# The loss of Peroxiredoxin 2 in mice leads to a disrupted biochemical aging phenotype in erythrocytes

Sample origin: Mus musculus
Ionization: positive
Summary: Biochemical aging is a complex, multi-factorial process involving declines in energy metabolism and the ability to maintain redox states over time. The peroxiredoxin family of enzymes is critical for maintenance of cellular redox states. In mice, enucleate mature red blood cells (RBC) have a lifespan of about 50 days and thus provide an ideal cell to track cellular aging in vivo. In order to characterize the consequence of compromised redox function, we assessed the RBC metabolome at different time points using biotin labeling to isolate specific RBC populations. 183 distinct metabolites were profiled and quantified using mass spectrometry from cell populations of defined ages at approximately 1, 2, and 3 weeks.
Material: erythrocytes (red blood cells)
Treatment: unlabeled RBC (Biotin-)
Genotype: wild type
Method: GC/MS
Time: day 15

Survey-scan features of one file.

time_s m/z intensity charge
883 352.1 2.9e5 -
883 129.0 2.4e7 1
883 73.0 1.5e7 1
883 329.4 1.4e7 1
883 75.0 9.0e6 -
883 95.1 7.0e6 1
883 57.1 5.9e6 1
883 121.1 5.8e6 -
883 81.1 5.7e6 1
883 55.1 5.4e6 -
883 145.1 5.1e6 -
883 353.4 5.0e6 1
883 69.1 4.9e6 1
883 119.1 4.9e6 -
883 107.1 4.6e6 -
883 133.1 4.4e6 -
883 105.1 4.2e6 -
883 71.1 4.0e6 -
883 93.1 3.9e6 -
883 91.1 3.8e6 -
883 147.1 3.8e6 -
883 143.1 3.7e6 -
883 159.2 3.6e6 -
883 109.1 3.6e6 -
883 120.1 3.3e6 -
883 79.1 3.3e6 -
883 161.2 2.9e6 -
883 213.2 2.8e6 -
883 83.1 2.8e6 1
883 67.1 2.6e6 -
883 160.2 2.5e6 -
883 255.3 2.2e6 -
883 117.1 2.2e6 -
883 327.3 2.1e6 -
883 149.2 2.0e6 -
883 106.2 1.8e6 -
883 173.2 1.5e6 -
883 148.2 1.4e6 -
883 118.1 1.3e6 -
883 77.1 1.3e6 -
883 175.2 1.3e6 -
883 215.3 1.3e6 -
883 199.2 1.2e6 -
883 108.1 1.2e6 -
883 127.2 1.1e6 -
883 158.2 1.1e6 -
883 155.1 1.1e6 -
883 115.1 1.0e6 -
883 189.2 1.0e6 -
883 214.3 1.0e6 -
883 326.3 9.8e5 -
883 171.2 9.3e5 -
883 185.2 9.2e5 -
883 56.2 9.1e5 -
883 116.1 7.5e5 -
883 229.3 7.4e5 -
883 104.1 7.1e5 -
883 142.2 7.1e5 -
883 245.3 6.8e5 -
883 200.2 6.0e5 -
883 216.3 5.8e5 -
883 457.8 5.8e5 -
883 227.2 5.8e5 -
883 78.1 5.7e5 -
883 169.1 5.6e5 -
883 197.2 5.5e5 -
883 341.1 5.5e5 -
883 103.1 5.4e5 -
883 172.2 5.4e5 -
883 283.2 5.3e5 1
883 325.0 5.1e5 -
883 228.3 5.1e5 -
883 156.2 5.0e5 -
883 273.3 5.0e5 -
883 195.2 4.8e5 -
883 186.3 4.8e5 -
883 101.1 4.3e5 -
883 141.1 4.3e5 -
883 181.2 4.1e5 -
883 231.3 3.8e5 -
883 196.2 3.8e5 -
883 276.2 3.5e5 1
883 61.1 3.4e5 -
883 198.2 3.3e5 -
883 53.1 3.2e5 -
883 183.1 3.1e5 -
883 170.2 3.1e5 -
883 176.2 3.1e5 -
883 339.2 2.9e5 -
884 212.4 3.2e5 -
895 206.5 2.9e5 -
902 206.2 3.5e5 -
923 206.5 6.2e5 -
930 72.5 3.2e5 -
933 206.0 2.9e5 -
938 206.2 4.1e5 -
946 206.2 3.1e5 -
951 206.5 6.6e5 -
957 206.4 4.7e5 -
964 206.3 3.4e5 -
981 206.1 3.1e5 -
983 311.4 7.8e5 1
983 310.9 4.7e5 -
988 206.4 2.9e5 -
993 206.3 5.6e5 -
1013 96.0 2.9e5 -
1015 206.3 3.1e5 -
1022 206.2 3.3e5 -
1023 146.7 3.1e5 -
1031 206.5 5.6e5 -
1031 72.5 4.0e5 -
1041 206.2 3.0e5 -
1043 206.5 5.7e5 -
1043 311.3 4.1e5 1
1046 206.2 3.8e5 -
1048 206.3 4.7e5 -
1052 72.5 4.0e5 -
1061 206.6 6.5e5 -
1065 206.4 4.4e5 -
1073 72.6 4.2e5 -
